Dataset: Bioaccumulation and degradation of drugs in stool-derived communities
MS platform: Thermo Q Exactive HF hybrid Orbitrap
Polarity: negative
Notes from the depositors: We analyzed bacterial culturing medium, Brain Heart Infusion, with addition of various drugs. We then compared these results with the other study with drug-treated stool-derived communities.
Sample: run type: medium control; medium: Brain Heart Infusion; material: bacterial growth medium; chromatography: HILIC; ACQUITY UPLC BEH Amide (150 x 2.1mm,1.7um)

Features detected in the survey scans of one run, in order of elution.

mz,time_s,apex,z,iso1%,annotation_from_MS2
79.956,30,2.7e6,-,-,
108.044,30,2.5e6,-,-,
474.017,30,2.4e6,-,-,
165.055,31,8.3e6,-,-,
242.176,31,8.0e6,-,-,
143.034,31,3.8e6,-,-,
222.992,31,3.8e6,-,-,
217.017,31,3.0e6,-,-,
241.976,31,2.2e6,-,-,
157.050,31,1.9e6,-,-,
98.024,31,1.6e6,-,-,
169.050,31,1.5e6,-,-,
258.992,31,9.8e7,1,10,C9H7O7S-
261.007,31,5.9e7,1,9,
192.981,31,4.2e7,1,6,C5H5O6S-
287.023,31,1.3e7,1,12,
107.049,31,8.6e6,-,-,
242.013,31,7.3e6,-,-,
203.002,31,5.7e6,1,7,
205.017,31,5.5e6,-,-,C7H9O5S-
200.129,31,4.9e6,1,9,
131.071,31,4.9e6,1,8,
213.113,31,4.1e6,-,-,
179.034,31,3.6e6,1,10,
228.160,31,3.5e6,-,-,
113.024,31,3.2e6,-,-,
377.996,31,2.9e6,-,-,
369.174,31,2.9e6,1,22,
203.997,31,2.9e6,-,-,C6H6NO5S-
163.039,31,2.8e6,-,-,
219.992,31,2.6e6,-,-,
238.969,31,2.6e6,-,-,
225.113,31,2.6e6,1,10,
247.028,31,2.5e6,-,-,
227.129,31,2.4e6,1,10,
152.986,31,2.2e6,-,-,
267.124,31,2.1e6,-,-,
239.092,31,2.0e6,-,-,
343.086,31,2.0e6,-,-,
229.144,31,2.0e6,-,-,
321.029,31,1.9e6,-,-,
249.007,31,1.9e6,-,-,
169.014,31,1.7e6,-,-,
189.981,31,1.5e6,-,-,
188.986,32,6.7e7,1,6,C6H5O5S-
187.097,32,3.1e7,1,9,Azelaic acid; C9H16O4 [M-H]-
245.013,32,3.1e7,1,10,3-(3-Hydroxyphenyl)propionic acid sulfate; C9H10O6S [M-H]-
151.039,32,2.0e7,1,8,C8H7O3-
137.024,32,1.4e7,1,8,
197.082,32,8.2e6,1,10,C10H13O4-
199.097,32,4.6e6,1,11,
202.018,32,4.4e6,1,10,
233.012,32,4.1e6,-,-,
218.013,32,2.0e6,-,-,
241.035,32,1.6e6,-,-,
263.023,32,1.6e6,-,-,
129.019,32,7.4e7,1,5,
117.055,32,3.7e7,1,5,C5H9O3-
191.002,32,1.4e7,1,6,
173.081,32,1.4e7,1,7,Suberic acid; C8H14O4 [M-H]-
111.044,32,1.2e7,1,6,C6H7O2-
201.113,32,1.2e7,1,10,C10H17O4-
85.029,32,8.7e6,1,5,
185.081,32,7.9e6,1,11,C9H13O4-
93.034,32,3.5e6,-,-,C6H5O-
211.061,32,3.3e6,-,-,
243.124,32,3.1e6,1,9,
138.055,32,2.8e6,-,-,
203.129,32,2.6e6,-,-,
177.040,32,2.4e6,-,-,
214.145,32,2.2e6,-,-,
84.950,32,2.0e6,-,-,
225.077,32,1.9e6,-,-,
213.077,32,1.6e6,-,-,
115.003,32,3.6e7,1,3,C4H3O4-
218.997,32,3.5e7,1,8,C7H7O6S-
181.050,32,8.2e6,1,9,
71.013,32,3.4e6,-,-,
273.171,32,2.5e6,1,14,
413.201,32,2.3e6,1,21,
186.113,32,1.5e6,-,-,
137.060,33,2.1e6,-,-,
227.997,33,6.3e6,1,7,C8H6NO5S-
91.003,33,4.1e6,-,-,
179.057,34,3.0e7,1,7,
112.985,34,1.8e7,-,-,
190.928,34,3.8e6,1,4,
68.995,34,1.7e6,-,-,
207.051,34,2.8e6,1,8,C7H11O7-
161.045,34,2.1e6,1,7,
273.008,34,4.2e7,1,11,
141.055,34,1.1e7,1,8,
159.066,34,4.3e6,-,-,
126.031,34,2.6e6,1,5,
165.019,34,1.9e6,1,9,
193.050,34,1.7e6,1,13,
129.019,36,2.4e7,-,-,
211.083,36,1.2e7,1,8,
71.013,36,2.2e6,-,-,
115.003,36,2.2e7,-,-,
103.039,36,1.7e7,1,5,
159.066,36,8.7e6,1,7,
171.066,36,4.4e6,1,7,
242.997,36,3.7e6,1,11,C9H7O6S-
175.097,37,1.6e6,1,11,C8H15O4-
275.023,38,1.8e7,1,11,C10H11O7S-
117.055,38,3.1e6,-,-,C5H9O3-
157.050,38,2.6e6,1,6,C7H9O4-
289.003,38,1.7e6,1,10,
137.035,38,4.7e7,1,7,C6H5N2O2-
216.981,38,2.2e7,1,7,C7H5O6S-
211.061,38,2.0e7,1,10,
103.039,38,5.0e6,-,-,C4H7O3-
93.045,38,4.8e6,1,5,C5H5N2-
172.097,39,2.5e6,1,9,C8H14NO3-
227.997,39,2.3e7,1,8,C8H6NO5S-
112.985,39,1.8e7,-,-,
158.082,39,3.4e6,1,7,
187.061,39,3.4e6,1,9,C8H11O5-
129.019,40,6.9e6,-,-,
61.987,40,3.5e7,-,-,
209.068,40,1.2e7,1,8,1;3;7-trimethyluric acid; C8H10N4O3 [M-H]-
145.050,40,9.6e6,1,7,C6H9O4-
231.992,40,5.2e6,1,7,C7H6NO6S-
219.051,41,3.1e7,1,9,C7H8N4NaO3-
214.880,41,5.2e6,-,-,
230.997,41,3.0e6,1,9,C8H7O6S-
173.045,41,2.0e6,1,9,
216.877,41,1.7e6,-,-,
239.092,41,1.6e6,1,17,
236.041,41,5.4e6,1,8,
239.904,41,4.1e6,-,-,
115.039,41,2.2e6,-,-,
241.899,41,6.2e7,1,2,
121.029,41,7.0e6,-,-,
195.906,41,5.8e6,-,-,
232.976,42,3.7e7,1,7,C7H5O7S-
194.045,42,1.1e7,1,9,C9H8NO4-
143.034,42,2.2e6,-,-,
127.039,42,2.0e6,-,-,
103.039,42,6.3e6,1,7,C4H7O3-
91.003,42,3.7e6,-,-,
61.987,43,7.5e7,1,0,
246.992,43,4.3e7,1,8,C8H7O7S-
99.044,43,7.2e6,1,5,
244.046,43,5.9e6,1,10,
144.066,43,2.9e6,-,-,4-acetamidobutanoate; C6H11NO3 [M-H]-
181.050,43,4.2e7,1,11,C9H9O4-
112.016,43,4.5e6,1,7,
161.081,43,3.0e6,1,8,C7H13O4-
131.034,44,3.8e6,-,-,
61.987,44,6.4e7,1,0,
144.066,44,1.6e7,1,7,4-acetamidobutanoate; C6H11NO3 [M-H]-
99.044,44,6.4e6,1,6,
157.050,44,4.4e6,-,-,C7H9O4-
91.003,44,3.5e6,-,-,
89.024,44,3.4e6,-,-,
249.007,44,3.0e6,1,10,
204.981,45,3.0e7,1,6,C6H5O6S-
157.050,45,1.2e7,1,8,C7H9O4-
288.059,45,8.9e6,1,10,
305.034,45,7.9e6,1,13,
87.044,45,6.3e6,1,5,
217.108,45,1.5e6,1,12,
225.063,46,2.1e8,1,9,
158.082,46,7.1e6,1,7,
197.068,46,6.0e6,1,7,
226.060,46,3.0e6,-,-,
184.097,46,2.9e6,1,10,
431.052,46,1.9e6,1,15,
339.056,46,3.7e6,1,13,
129.055,46,1.6e6,-,-,
112.985,46,1.8e7,-,-,
197.056,46,4.1e6,1,7,
91.003,46,3.8e6,-,-,
131.034,47,3.2e7,1,5,C5H7O4-
230.997,47,4.3e7,1,8,C8H7O6S-
211.047,47,1.3e7,1,8,
193.061,47,3.5e6,1,11,C9H9N2O3-
180.066,47,1.7e6,-,-,
112.985,48,1.7e7,-,-,
222.992,48,9.4e6,1,9,C6H7O7S-
186.040,48,1.5e6,-,-,
339.066,48,2.8e6,1,16,
230.013,48,2.2e6,1,12,
288.055,48,2.0e6,-,-,
220.976,49,1.7e7,1,7,C6H5O7S-
182.075,49,2.2e6,-,-,
139.092,49,2.2e6,-,-,
178.050,49,5.1e8,1,10,C9H8NO3-
357.109,49,5.9e7,1,19,C18H17N2O6-
362.141,49,2.3e7,1,19,
134.060,49,1.3e7,1,10,
183.082,49,9.4e7,1,10,
399.039,49,2.5e6,1,23,
367.172,49,2.2e6,1,19,
161.045,50,1.1e7,1,7,
111.019,50,4.2e6,-,-,
231.932,50,3.6e6,-,-,
207.051,50,3.3e6,1,9,C7H11O7-
340.104,50,1.8e6,1,25,
289.039,50,1.6e6,-,-,
153.019,50,3.8e6,1,9,
385.169,50,2.2e6,1,25,
263.023,51,1.5e7,1,11,C9H11O7S-
273.008,51,6.5e6,1,12,
194.045,51,4.4e6,1,9,C9H8NO4-
156.066,51,3.9e6,1,6,C7H10NO3-
206.997,51,2.0e6,-,-,
112.985,51,2.0e7,-,-,
130.050,51,4.6e6,1,5,C5H8NO3-
352.104,51,4.0e6,1,13,
178.092,51,2.8e6,-,-,
222.058,51,2.2e6,-,-,
219.051,51,8.7e6,1,9,
112.985,52,1.7e7,-,-,
105.016,54,2.2e6,-,-,
205.014,54,2.8e6,-,-,
204.017,54,2.3e6,-,-,
112.985,54,2.3e7,-,-,
133.991,54,1.7e6,-,-,
284.076,55,1.7e6,1,16,
427.057,55,1.6e6,1,16,
143.034,55,1.2e7,1,6,C6H7O4-
344.100,55,1.1e7,1,12,
216.981,55,7.3e6,1,7,C7H5O6S-
155.001,55,3.5e6,-,-,
349.132,55,1.9e6,1,21,
165.041,56,3.4e8,1,7,C6H5N4O2-
178.050,56,2.8e8,1,10,C9H8NO3-
183.082,56,5.2e7,1,9,
182.045,56,3.0e7,1,7,
144.066,56,2.4e7,1,5,C6H10NO3-
179.046,56,2.4e7,1,6,
173.045,56,2.1e7,1,9,C7H9O5-
261.008,56,1.6e7,1,10,
173.081,56,1.1e7,1,9,C8H13O4-
167.034,56,1.0e7,-,-,
188.092,56,7.2e6,1,6,C8H14NO4-
134.060,56,7.0e6,1,9,
245.067,56,6.9e6,2,26,
248.096,56,6.0e6,1,12,
166.038,56,4.9e6,1,9,
99.044,56,4.7e6,-,-,
194.045,56,4.6e6,1,7,C9H8NO4-
156.066,56,4.3e6,1,7,
153.019,56,4.2e6,1,12,
184.007,56,4.1e6,-,-,
225.063,56,3.7e6,1,12,
154.050,56,3.4e6,-,-,
115.039,56,3.3e6,-,-,
141.019,56,3.2e6,-,-,
236.093,56,3.0e6,1,15,
331.091,56,2.9e6,-,-,
115.920,56,2.9e6,-,-,
241.119,56,2.8e6,1,9,
100.933,56,2.7e6,-,-,
75.008,56,2.6e6,-,-,
131.034,56,2.2e6,-,-,
155.034,56,2.0e6,-,-,
217.017,56,1.8e6,-,-,
157.050,56,1.6e6,-,-,
170.045,56,1.6e6,-,-,
152.035,56,1.6e8,1,8,C7H6NO3-
108.045,56,5.9e6,1,5,
217.108,56,3.4e6,1,14,
318.084,56,3.1e6,-,-,
220.987,56,2.1e6,-,-,
385.169,56,1.8e6,1,29,
446.291,56,1.5e6,-,-,
117.018,57,6.0e6,-,-,
99.044,57,9.3e6,1,9,
115.020,58,3.5e6,-,-,
152.069,58,2.3e6,-,-,
165.049,58,2.0e6,-,-,
181.050,58,1.7e7,1,11,
99.044,58,1.4e7,1,6,
303.018,58,6.3e6,1,15,
268.997,58,4.8e6,1,9,C7H9O9S-
116.928,58,2.4e6,-,-,
169.050,58,2.3e6,-,-,
175.061,58,2.2e6,-,-,
199.061,58,1.7e6,-,-,
211.061,58,1.7e6,-,-,
166.050,58,1.6e6,-,-,
251.056,58,1.6e6,-,-,
334.080,58,1.6e7,1,13,
197.068,58,1.4e7,1,11,
250.072,58,7.4e6,1,14,C12H12NO5-
243.077,58,5.2e6,1,18,C13H11N2O3-
169.027,58,5.0e6,-,-,
221.517,58,4.5e6,2,27,
61.987,58,4.3e6,-,-,
159.066,58,3.9e6,-,-,
138.019,58,3.2e6,-,-,
259.119,58,3.1e6,-,-,
145.050,58,2.9e6,-,-,
332.099,58,2.4e6,-,-,
168.643,58,2.1e6,-,-,
167.419,58,2.1e6,-,-,
229.072,58,1.8e6,-,-,
144.923,58,1.6e6,-,-,
168.030,59,1.5e9,1,8,
218.103,59,2.3e7,1,10,pantothenic acid; C9H17NO5 [M-H]-
124.040,59,2.1e7,1,6,C6H6NO2-
115.020,59,1.1e7,1,4,
147.066,59,1.1e7,1,7,C6H11O4-
67.018,59,5.3e6,-,-,
161.026,59,3.0e6,-,-,
114.024,59,2.9e6,-,-,
189.057,59,3.4e7,1,6,
238.077,59,1.3e7,2,22,
188.061,59,8.1e6,1,6,
347.089,59,4.3e6,1,20,
366.106,59,4.2e6,1,14,
387.141,59,3.0e6,-,-,
267.955,59,2.7e6,-,-,
312.073,59,1.9e6,-,-,
337.068,60,2.7e7,1,14,C14H13N2O8-
330.083,60,5.2e6,1,12,
316.121,60,4.7e6,1,18,
295.111,60,3.4e6,-,-,
89.039,60,3.0e6,-,-,
159.029,60,2.2e6,-,-,
315.125,60,1.7e6,-,-,
235.045,60,1.5e6,-,-,
247.099,60,6.7e6,1,9,
261.079,60,3.6e6,-,-,
303.089,60,2.7e6,-,-,
362.036,60,2.4e6,-,-,
239.004,60,1.8e6,-,-,
328.065,60,1.7e6,-,-,
246.103,60,1.5e6,-,-,
187.041,60,8.0e7,1,6,
186.045,60,2.1e7,1,6,
135.026,60,4.4e6,-,-,
68.995,60,2.8e6,-,-,
245.084,60,2.7e6,-,-,
389.041,60,1.5e6,-,-,
112.985,61,2.1e7,-,-,
243.968,61,3.9e6,-,-,
192.998,61,1.7e6,-,-,
89.023,61,1.4e8,1,3,
222.992,61,7.9e7,1,7,
421.067,61,4.1e6,1,15,
342.131,61,2.1e6,-,-,
72.992,62,2.3e6,-,-,
73.029,62,3.2e6,-,-,
89.024,62,1.3e8,1,4,
117.018,62,7.2e7,1,4,
130.087,62,2.1e6,-,-,
173.093,62,1.9e6,-,-,
100.003,62,1.8e6,-,-,
115.020,63,7.1e6,-,-,
133.050,64,2.0e7,-,-,C5H9O4-
306.073,64,2.2e6,1,12,
72.992,64,1.7e6,-,-,
231.068,65,1.6e7,1,9,
137.035,65,1.0e7,1,6,C6H5N2O2-
230.072,65,4.2e6,1,12,
93.045,65,1.8e6,-,-,C5H5N2-
209.094,65,2.7e6,-,-,C8H18O4P-
133.050,65,4.0e7,1,5,C5H9O4-
89.024,66,8.9e7,-,-,
233.084,67,2.3e6,-,-,
189.076,67,2.2e6,1,10,
89.024,67,5.6e7,-,-,
112.985,67,2.1e7,-,-,
197.045,67,7.4e6,1,10,C9H9O5-
305.034,70,2.0e6,1,14,C11H13O8S-
89.024,70,3.2e7,-,-,
174.077,70,3.1e6,1,7,C7H12NO4-
112.985,71,1.8e7,-,-,
196.047,72,2.3e7,1,7,C6H6N5O3-
159.066,72,2.4e6,1,8,C7H11O4-
142.050,72,2.1e6,1,7,C6H8NO3-
145.050,74,2.5e6,1,7,
89.024,75,1.6e7,-,-,
167.046,76,3.1e6,-,-,C7H7N2O3-
177.022,77,9.3e6,1,7,
250.072,77,6.7e6,1,14,C12H12NO5-
112.985,78,1.7e7,-,-,
145.061,78,3.4e6,1,5,
130.050,78,1.5e6,-,-,
218.997,78,3.4e6,1,8,C7H7O6S-
102.055,78,2.9e6,1,5,
187.061,78,2.5e6,1,9,C8H11O5-
167.046,79,9.9e6,1,8,C7H7N2O3-
243.992,80,5.8e6,1,9,C8H6NO6S-
80.916,80,6.6e6,-,-,
246.972,80,2.2e6,1,8,
78.918,81,5.4e6,-,-,
294.689,81,2.2e6,1,3,
130.050,81,3.8e6,1,5,
143.071,81,1.7e6,1,9,
171.041,83,1.3e7,1,7,C6H7N2O4-
274.979,84,4.1e6,1,8,
440.052,84,3.4e6,1,18,
195.052,85,9.6e7,1,8,C7H7N4O3-
391.112,85,2.2e7,1,14,
